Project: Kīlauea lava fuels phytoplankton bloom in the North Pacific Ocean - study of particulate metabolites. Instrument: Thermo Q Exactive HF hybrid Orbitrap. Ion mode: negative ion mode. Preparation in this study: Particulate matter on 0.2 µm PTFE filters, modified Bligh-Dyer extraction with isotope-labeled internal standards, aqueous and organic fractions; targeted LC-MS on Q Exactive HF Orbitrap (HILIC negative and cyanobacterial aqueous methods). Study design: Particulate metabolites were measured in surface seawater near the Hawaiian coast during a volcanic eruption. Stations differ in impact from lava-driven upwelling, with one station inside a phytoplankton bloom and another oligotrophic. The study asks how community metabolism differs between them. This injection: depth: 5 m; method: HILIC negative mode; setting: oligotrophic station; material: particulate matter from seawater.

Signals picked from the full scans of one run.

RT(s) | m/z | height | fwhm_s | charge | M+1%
8 | 229.050 | 4.4e5 | 3 | - | -
8 | 121.029 | 3.8e5 | 4 | - | -
8 | 94.029 | 3.6e5 | 5 | - | -
9 | 61.987 | 5.3e7 | 4 | - | -
9 | 85.998 | 1.4e6 | 4 | - | -
9 | 66.009 | 1.2e6 | 4 | - | -
9 | 115.920 | 5.2e5 | 7 | - | -
9 | 82.953 | 4.8e5 | 5 | - | -
9 | 63.991 | 3.6e5 | 5 | - | -
10 | 209.949 | 2.6e6 | 3 | - | -
10 | 226.054 | 1.1e6 | 23 | 1 | 14
10 | 161.913 | 1.0e6 | 4 | - | -
10 | 228.070 | 4.5e5 | 23 | - | -
12 | 294.832 | 6.1e5 | 8 | 1 | 27
13 | 60.869 | 3.7e5 | 20 | - | -
14 | 60.983 | 6.4e5 | 14 | - | -
14 | 195.905 | 4.6e5 | 70 | - | -
15 | 61.115 | 3.8e5 | 13 | - | -
17 | 272.884 | 6.9e5 | 24 | - | -
18 | 194.905 | 2.8e6 | 127 | - | -
25 | 60.983 | 5.9e5 | 18 | - | -
25 | 61.114 | 4.0e5 | 6 | - | -
32 | 106.040 | 2.1e6 | 4 | - | -
32 | 61.115 | 3.7e5 | 8 | - | -
32 | 109.040 | 3.6e5 | 5 | - | -
34 | 283.265 | 1.3e6 | 417 | - | -
35 | 95.979 | 5.0e5 | 53 | - | -
39 | 60.983 | 6.2e5 | 32 | - | -
42 | 61.114 | 3.8e5 | 9 | - | -
45 | 106.040 | 8.4e5 | 6 | - | -
54 | 61.115 | 4.2e5 | 7 | - | -
54 | 60.869 | 4.0e5 | 4 | - | -
64 | 61.001 | 6.5e5 | 42 | - | -
65 | 106.040 | 7.1e5 | 4 | - | -
65 | 83.024 | 5.5e5 | 6 | - | -
66 | 60.983 | 5.7e5 | 8 | - | -
67 | 60.870 | 3.9e5 | 7 | - | -
69 | 154.947 | 5.4e5 | 44 | - | -
71 | 60.983 | 6.1e5 | 20 | - | -
77 | 60.869 | 4.1e5 | 7 | - | -
77 | 61.115 | 4.0e5 | 6 | - | -
78 | 96.976 | 3.7e5 | 100 | - | -
82 | 76.969 | 2.0e6 | 169 | - | -
84 | 106.040 | 1.3e6 | 4 | - | -
89 | 249.117 | 3.8e5 | 5 | - | -
89 | 61.115 | 3.8e5 | 11 | - | -
89 | 263.133 | 3.7e5 | 5 | - | -
90 | 245.085 | 3.0e6 | 5 | 1 | 12
90 | 243.070 | 1.0e6 | 5 | - | -
92 | 60.983 | 6.4e5 | 13 | - | -
93 | 144.964 | 1.5e6 | 5 | - | -
94 | 278.143 | 5.6e5 | 5 | - | -
96 | 293.176 | 9.5e5 | 7 | 1 | 18
97 | 199.170 | 4.9e5 | 6 | - | -
99 | 106.040 | 5.2e5 | 4 | - | -
100 | 61.115 | 4.4e5 | 7 | - | -
101 | 171.138 | 1.1e6 | 7 | 1 | 10
101 | 253.145 | 3.8e5 | 6 | - | -
102 | 186.154 | 5.3e5 | 5 | - | -
105 | 157.123 | 2.3e6 | 6 | 1 | 11
105 | 172.138 | 1.2e6 | 5 | 1 | 11
105 | 173.118 | 3.9e5 | 5 | - | -
106 | 213.149 | 4.7e5 | 6 | - | -
106 | 61.115 | 4.2e5 | 8 | - | -
111 | 143.107 | 1.0e6 | 6 | - | -
111 | 60.983 | 5.7e5 | 8 | - | -
112 | 277.910 | 3.8e5 | 5 | - | -
114 | 61.115 | 3.8e5 | 8 | - | -
117 | 106.040 | 1.1e6 | 7 | - | -
117 | 107.035 | 4.2e5 | 9 | - | -
118 | 135.944 | 4.7e5 | 56 | - | -
119 | 129.091 | 5.6e5 | 6 | - | -
120 | 242.176 | 8.3e5 | 6 | 1 | 18
121 | 207.012 | 4.2e5 | 5 | - | -
124 | 106.040 | 7.6e5 | 5 | - | -
125 | 60.983 | 5.8e5 | 18 | - | -
126 | 383.096 | 6.9e5 | 7 | - | -
127 | 61.987 | 5.9e6 | 21 | - | -
129 | 199.007 | 7.2e5 | 6 | - | -
129 | 61.001 | 5.1e5 | 21 | - | -
131 | 138.019 | 3.7e5 | 6 | - | -
131 | 180.033 | 3.6e5 | 6 | - | -
133 | 115.075 | 1.8e6 | 6 | - | -
135 | 91.021 | 2.6e7 | 5 | 1 | 2
135 | 74.990 | 4.0e6 | 5 | - | -
135 | 92.021 | 1.4e6 | 5 | - | -
135 | 93.000 | 9.7e5 | 5 | - | -
135 | 60.983 | 6.3e5 | 7 | - | -
136 | 127.050 | 4.8e5 | 5 | - | -
137 | 131.070 | 7.7e5 | 4 | - | -
138 | 237.125 | 1.7e6 | 21 | 1 | 12
138 | 101.060 | 5.7e5 | 3 | - | -
138 | 60.983 | 5.1e5 | 9 | - | -
138 | 173.118 | 4.8e5 | 4 | - | -
138 | 135.044 | 4.0e5 | 5 | - | -
139 | 169.008 | 3.9e5 | 5 | - | -
142 | 90.970 | 3.9e5 | 16 | - | -
142 | 209.045 | 3.8e5 | 6 | - | -
143 | 74.993 | 8.8e5 | 23 | - | -
143 | 170.996 | 4.5e5 | 213 | - | -
144 | 106.040 | 6.1e5 | 4 | - | -
145 | 60.983 | 4.2e5 | 8 | - | -
146 | 60.870 | 3.7e5 | 9 | - | -
147 | 61.115 | 4.1e5 | 11 | - | -
151 | 117.928 | 4.4e5 | 137 | - | -
152 | 61.115 | 3.6e5 | 7 | - | -
159 | 60.008 | 1.8e6 | 20 | - | -
159 | 80.964 | 7.8e5 | 25 | - | -
160 | 106.040 | 8.1e5 | 7 | - | -
161 | 60.983 | 6.3e5 | 11 | - | -
168 | 74.993 | 4.3e5 | 5 | - | -
171 | 60.983 | 6.0e5 | 11 | - | -
172 | 74.993 | 5.1e5 | 31 | - | -
173 | 61.115 | 3.9e5 | 11 | - | -
173 | 60.870 | 3.8e5 | 11 | - | -
174 | 107.035 | 4.1e5 | 3 | - | -
177 | 96.959 | 1.7e6 | 12 | - | -
178 | 124.990 | 2.8e6 | 10 | - | -
178 | 60.983 | 6.0e5 | 7 | - | -
181 | 337.907 | 2.2e6 | 50 | 1 | 4
181 | 114.935 | 9.4e5 | 44 | - | -
189 | 61.987 | 6.2e6 | 105 | - | -
190 | 60.870 | 3.7e5 | 13 | - | -
191 | 106.040 | 8.6e5 | 5 | - | -
191 | 83.024 | 5.4e5 | 6 | - | -
192 | 61.115 | 4.0e5 | 14 | - | -
194 | 60.983 | 5.4e5 | 9 | - | -
205 | 196.910 | 4.5e5 | 12 | - | -
206 | 74.993 | 4.5e5 | 9 | - | -
209 | 60.870 | 4.3e5 | 25 | - | -
214 | 60.983 | 6.4e5 | 10 | - | -
214 | 61.002 | 4.9e5 | 3 | - | -
214 | 61.115 | 4.5e5 | 14 | - | -
215 | 106.040 | 5.5e5 | 4 | - | -
221 | 169.069 | 4.1e5 | 9 | - | -
223 | 74.993 | 4.3e5 | 27 | - | -
223 | 87.044 | 3.6e5 | 187 | - | -
229 | 60.983 | 6.4e5 | 28 | - | -
231 | 60.870 | 3.8e5 | 13 | - | -
232 | 61.115 | 4.2e5 | 15 | - | -
235 | 106.040 | 9.1e5 | 4 | - | -
243 | 60.870 | 3.7e5 | 23 | - | -
244 | 186.007 | 3.7e5 | 23 | - | -
246 | 110.975 | 8.9e5 | 13 | - | -
251 | 84.950 | 5.3e5 | 10 | - | -
252 | 61.115 | 4.0e5 | 14 | - | -
253 | 82.953 | 1.6e6 | 11 | - | -
253 | 60.983 | 5.8e5 | 29 | - | -
261 | 74.993 | 4.7e5 | 41 | - | -
261 | 261.097 | 4.4e5 | 19 | - | -
267 | 76.969 | 2.0e6 | 99 | - | -
270 | 61.987 | 6.2e6 | 38 | - | -
270 | 337.907 | 3.3e6 | 63 | - | -
270 | 61.115 | 3.8e5 | 7 | - | -
272 | 114.935 | 1.8e6 | 47 | - | -
273 | 339.905 | 1.4e6 | 37 | - | -
273 | 116.933 | 8.2e5 | 38 | - | -
273 | 106.040 | 7.8e5 | 15 | - | -
274 | 61.115 | 4.2e5 | 5 | - | -
275 | 96.976 | 3.8e5 | 85 | - | -
283 | 134.046 | 9.0e5 | 29 | 1 | 9
285 | 93.000 | 8.3e5 | 12 | - | -
290 | 61.987 | 6.1e6 | 18 | - | -
290 | 106.040 | 2.4e6 | 4 | - | -
290 | 83.024 | 8.0e5 | 4 | - | -
290 | 74.993 | 5.1e5 | 34 | - | -
290 | 109.040 | 3.7e5 | 5 | - | -
293 | 172.957 | 1.2e6 | 168 | - | -
294 | 154.947 | 7.8e5 | 168 | - | -
299 | 106.040 | 9.4e5 | 5 | - | -
299 | 83.024 | 4.5e5 | 12 | - | -
302 | 61.001 | 7.0e5 | 110 | - | -
304 | 126.904 | 1.8e7 | 9 | - | -
304 | 318.738 | 6.3e5 | 8 | - | -
304 | 215.838 | 4.5e5 | 11 | - | -
306 | 316.739 | 1.2e6 | 8 | - | -
306 | 60.983 | 4.9e5 | 10 | - | -
306 | 96.976 | 4.1e5 | 8 | - | -
307 | 61.001 | 5.1e5 | 4 | - | -
308 | 60.870 | 3.8e5 | 5 | - | -
309 | 60.983 | 6.1e5 | 14 | - | -
312 | 61.987 | 2.0e7 | 17 | - | -
313 | 209.949 | 5.0e5 | 8 | 1 | 16
313 | 74.993 | 4.4e5 | 4 | - | -
314 | 71.013 | 1.0e6 | 38 | - | -
319 | 116.927 | 1.5e6 | 5 | - | -
322 | 74.993 | 4.0e5 | 15 | - | -
323 | 96.976 | 4.0e5 | 16 | - | -
324 | 60.983 | 5.7e5 | 8 | - | -
325 | 255.233 | 1.4e6 | 428 | - | -
326 | 96.976 | 4.0e5 | 25 | - | -
331 | 61.115 | 3.9e5 | 10 | - | -
333 | 179.087 | 2.5e6 | 26 | - | -
334 | 106.040 | 4.2e5 | 5 | - | -
334 | 180.094 | 3.7e5 | 24 | - | -
336 | 60.870 | 4.1e5 | 7 | - | -
337 | 172.007 | 4.9e5 | 13 | - | -
347 | 60.983 | 5.6e5 | 12 | - | -
350 | 61.115 | 4.1e5 | 6 | - | -
353 | 106.040 | 1.0e6 | 7 | - | -
355 | 60.983 | 6.1e5 | 9 | - | -
368 | 61.114 | 3.8e5 | 7 | - | -
370 | 79.956 | 4.1e5 | 33 | - | -
371 | 94.979 | 1.4e7 | 522 | - | -
371 | 61.987 | 5.1e6 | 5 | - | -
372 | 60.982 | 5.0e5 | 8 | - | -
374 | 60.983 | 5.9e5 | 6 | - | -
379 | 74.993 | 5.2e5 | 50 | - | -
381 | 89.023 | 6.5e5 | 18 | - | -
382 | 61.987 | 5.2e6 | 11 | - | -
388 | 106.040 | 1.3e6 | 5 | - | -
388 | 107.035 | 4.8e5 | 5 | - | -
388 | 83.024 | 4.7e5 | 6 | - | -
391 | 60.983 | 6.0e5 | 17 | - | -
391 | 135.030 | 3.6e5 | 22 | - | -
392 | 61.987 | 5.4e6 | 14 | - | -
401 | 61.987 | 5.2e6 | 5 | - | -
404 | 61.987 | 5.3e6 | 5 | - | -
409 | 96.976 | 4.1e5 | 59 | - | -
410 | 60.983 | 5.4e5 | 8 | - | -
411 | 61.115 | 3.7e5 | 8 | - | -
412 | 74.993 | 9.5e5 | 32 | - | -
412 | 87.044 | 3.6e5 | 194 | - | -
414 | 106.040 | 8.0e5 | 5 | - | -
415 | 60.983 | 4.0e5 | 9 | - | -
417 | 61.987 | 5.6e6 | 21 | - | -
428 | 154.947 | 1.2e6 | 171 | - | -
433 | 61.001 | 4.4e5 | 8 | - | -
437 | 172.957 | 1.9e6 | 170 | - | -
437 | 60.008 | 1.7e6 | 130 | - | -
437 | 60.983 | 5.8e5 | 6 | - | -
438 | 61.987 | 5.6e6 | 13 | - | -
438 | 80.964 | 8.2e5 | 33 | - | -
438 | 157.015 | 4.2e5 | 46 | - | -
442 | 61.987 | 5.5e6 | 10 | - | -
442 | 60.983 | 6.4e5 | 7 | - | -
444 | 128.034 | 5.7e5 | 4 | - | -
444 | 76.969 | 2.7e6 | 231 | - | -
444 | 74.993 | 1.6e6 | 37 | - | -
445 | 61.115 | 4.2e5 | 5 | - | -
446 | 124.990 | 1.1e7 | 9 | 1 | 2
446 | 126.997 | 3.8e6 | 8 | - | -
446 | 79.956 | 5.6e5 | 11 | - | -
446 | 61.114 | 4.2e5 | 7 | - | -
446 | 106.980 | 3.7e5 | 7 | - | -
448 | 106.040 | 7.6e5 | 4 | - | -
448 | 116.071 | 4.5e5 | 17 | - | -
449 | 61.996 | 5.6e5 | 566 | - | -
450 | 128.034 | 2.3e6 | 9 | 1 | 4
450 | 214.080 | 4.0e5 | 32 | - | -
451 | 61.995 | 6.0e6 | 570 | - | -
451 | 61.114 | 4.1e5 | 5 | - | -
452 | 61.987 | 5.0e6 | 6 | - | -
453 | 62.996 | 4.6e6 | 569 | - | -
453 | 61.001 | 7.1e5 | 148 | - | -
455 | 95.979 | 7.3e5 | 292 | - | -
455 | 162.041 | 4.9e5 | 10 | - | -
456 | 96.976 | 4.6e5 | 90 | - | -
457 | 61.115 | 4.7e5 | 21 | - | -
457 | 60.870 | 4.4e5 | 21 | - | -
460 | 194.905 | 2.0e6 | 45 | - | -
461 | 60.869 | 4.0e5 | 4 | - | -
462 | 139.016 | 7.4e5 | 10 | - | -
463 | 248.973 | 9.2e7 | 4 | 1 | 2
463 | 61.987 | 1.1e7 | 8 | - | -
463 | 166.054 | 5.0e6 | 548 | - | -
463 | 249.970 | 5.5e5 | 4 | - | -
464 | 60.992 | 4.1e8 | 575 | - | -
465 | 116.927 | 2.9e6 | 173 | - | -
465 | 170.996 | 7.2e5 | 115 | - | -
465 | 106.040 | 4.1e5 | 4 | - | -
466 | 60.983 | 7.4e5 | 15 | - | -
469 | 61.987 | 5.4e6 | 20 | - | -
471 | 106.040 | 1.7e6 | 4 | - | -
471 | 126.997 | 1.6e6 | 8 | - | -
471 | 83.024 | 5.2e5 | 4 | - | -
480 | 61.115 | 4.3e5 | 5 | - | -
480 | 134.960 | 4.0e5 | 73 | - | -
484 | 60.983 | 5.7e5 | 6 | - | -
484 | 106.040 | 5.3e5 | 6 | - | -
486 | 132.983 | 5.0e5 | 57 | - | -
487 | 61.987 | 5.4e6 | 9 | - | -
489 | 60.983 | 5.8e5 | 6 | - | -
490 | 61.115 | 3.8e5 | 5 | - | -
491 | 180.052 | 4.1e5 | 12 | - | -
498 | 106.040 | 3.9e5 | 5 | - | -
503 | 61.115 | 3.7e5 | 14 | - | -
504 | 61.987 | 1.9e6 | 42 | - | -
504 | 182.824 | 1.8e6 | 13 | - | -
504 | 180.826 | 9.8e5 | 14 | - | -
504 | 167.851 | 5.3e5 | 54 | - | -
504 | 150.041 | 2.2e6 | 11 | 1 | 6
504 | 184.822 | 8.8e5 | 13 | - | -
505 | 162.840 | 5.4e5 | 43 | - | -
506 | 180.842 | 2.9e6 | 46 | - | -
506 | 160.842 | 1.1e6 | 42 | - | -
506 | 158.844 | 5.1e5 | 43 | - | -
507 | 254.882 | 1.6e6 | 51 | - | -
507 | 252.884 | 1.3e6 | 58 | - | -
507 | 303.682 | 1.3e6 | 54 | - | -
513 | 179.844 | 3.9e5 | 45 | - | -
514 | 61.115 | 4.4e5 | 12 | - | -
514 | 60.869 | 3.6e5 | 6 | - | -
515 | 178.844 | 2.8e6 | 46 | - | -
515 | 181.842 | 3.6e5 | 43 | - | -
519 | 60.983 | 6.7e5 | 8 | - | -
520 | 267.736 | 7.6e5 | 33 | - | -
521 | 128.034 | 4.2e5 | 17 | - | -
522 | 224.763 | 1.5e6 | 32 | - | -
523 | 220.767 | 8.8e5 | 27 | - | -
524 | 80.916 | 1.4e8 | 35 | - | -
524 | 78.918 | 1.2e8 | 35 | - | -
524 | 142.916 | 5.6e6 | 41 | - | -
524 | 140.918 | 5.0e6 | 42 | 1 | 2
524 | 90.970 | 1.0e6 | 89 | - | -
524 | 261.742 | 8.7e5 | 33 | - | -
524 | 268.732 | 8.0e5 | 34 | - | -
526 | 106.040 | 9.3e5 | 5 | - | -
528 | 262.739 | 1.8e7 | 34 | 1 | 13
528 | 260.741 | 6.1e6 | 33 | - | -
528 | 222.765 | 1.9e6 | 31 | - | -
528 | 446.559 | 4.9e5 | 22 | 1 | 29
529 | 264.737 | 2.0e7 | 34 | 1 | 11
530 | 448.557 | 5.4e5 | 22 | - | -
530 | 114.935 | 4.8e5 | 45 | - | -
532 | 60.983 | 5.8e5 | 11 | - | -
532 | 75.993 | 5.2e5 | 99 | - | -
534 | 298.687 | 1.7e6 | 4 | - | -
534 | 296.689 | 1.4e6 | 4 | - | -
534 | 305.680 | 8.5e5 | 52 | - | -
534 | 300.683 | 8.4e5 | 4 | - | -
534 | 390.822 | 6.8e5 | 50 | - | -
534 | 294.691 | 4.6e5 | 4 | - | -
534 | 295.690 | 3.7e5 | 5 | - | -
537 | 392.820 | 9.9e5 | 23 | - | -
539 | 139.016 | 4.2e5 | 12 | - | -
540 | 60.983 | 5.1e5 | 6 | - | -
542 | 61.001 | 5.7e5 | 26 | - | -
542 | 182.824 | 1.9e6 | 12 | - | -
542 | 184.822 | 8.8e5 | 13 | - | -
542 | 61.001 | 3.9e5 | 6 | - | -
543 | 180.826 | 8.6e5 | 13 | - | -
543 | 102.988 | 6.0e5 | 53 | - | -
544 | 169.849 | 7.4e5 | 55 | - | -
546 | 74.993 | 3.7e6 | 112 | - | -
547 | 90.970 | 1.2e6 | 46 | - | -
547 | 337.907 | 8.2e5 | 14 | - | -
547 | 132.983 | 7.5e5 | 18 | - | -
547 | 339.905 | 4.2e5 | 12 | - | -
548 | 60.870 | 3.6e5 | 23 | - | -
550 | 60.983 | 5.3e5 | 11 | - | -
550 | 134.960 | 3.7e5 | 31 | - | -
553 | 61.987 | 1.9e6 | 12 | - | -
553 | 346.872 | 6.2e5 | 12 | - | -
553 | 348.870 | 4.5e5 | 10 | - | -
554 | 123.901 | 5.8e5 | 13 | - | -
554 | 76.990 | 5.6e5 | 93 | - | -
554 | 116.928 | 3.6e5 | 18 | - | -
556 | 178.815 | 4.9e5 | 14 | - | -
560 | 106.040 | 5.6e5 | 4 | - | -
560 | 169.833 | 5.0e5 | 21 | - | -
560 | 167.836 | 4.5e5 | 21 | - | -
565 | 60.983 | 4.7e5 | 9 | - | -
567 | 134.894 | 2.6e6 | 42 | - | -
567 | 159.905 | 4.7e5 | 64 | - | -
568 | 131.889 | 9.2e5 | 6 | - | -
568 | 136.891 | 8.6e5 | 42 | - | -
568 | 96.969 | 7.2e5 | 11 | - | -
568 | 136.862 | 6.7e5 | 61 | - | -
568 | 135.894 | 3.6e5 | 23 | - | -
573 | 110.925 | 1.0e6 | 8 | - | -
576 | 129.892 | 2.6e6 | 8 | - | -
577 | 155.910 | 2.2e6 | 64 | - | -
577 | 157.907 | 1.7e6 | 61 | - | -
578 | 61.987 | 1.6e6 | 36 | - | -
579 | 197.808 | 5.4e7 | 5 | - | -
579 | 195.811 | 4.3e7 | 5 | - | -
579 | 160.841 | 3.6e7 | 7 | - | -
579 | 162.838 | 3.4e7 | 6 | - | -
579 | 132.867 | 2.6e6 | 55 | - | -
579 | 174.839 | 2.1e6 | 4 | 1 | 11
579 | 134.864 | 1.7e6 | 57 | - | -
579 | 172.841 | 1.3e6 | 4 | 1 | 17
579 | 166.833 | 9.6e5 | 4 | - | -
579 | 161.842 | 8.1e5 | 4 | - | -
579 | 94.956 | 4.8e5 | 58 | - | -
583 | 106.040 | 4.5e5 | 5 | - | -
587 | 206.846 | 5.8e5 | 39 | - | -
588 | 92.959 | 1.2e6 | 47 | - | -
588 | 106.040 | 1.1e6 | 4 | - | -
589 | 96.969 | 1.5e6 | 22 | - | -
589 | 208.843 | 4.0e5 | 35 | - | -
591 | 188.879 | 4.9e5 | 52 | - | -
591 | 204.848 | 4.1e5 | 39 | - | -
592 | 320.732 | 7.0e5 | 30 | - | -
592 | 322.729 | 5.3e5 | 27 | - | -
593 | 318.735 | 5.8e5 | 29 | - | -
594 | 133.886 | 2.2e6 | 17 | - | -
595 | 80.916 | 1.0e6 | 38 | - | -
598 | 133.886 | 2.9e6 | 4 | - | -
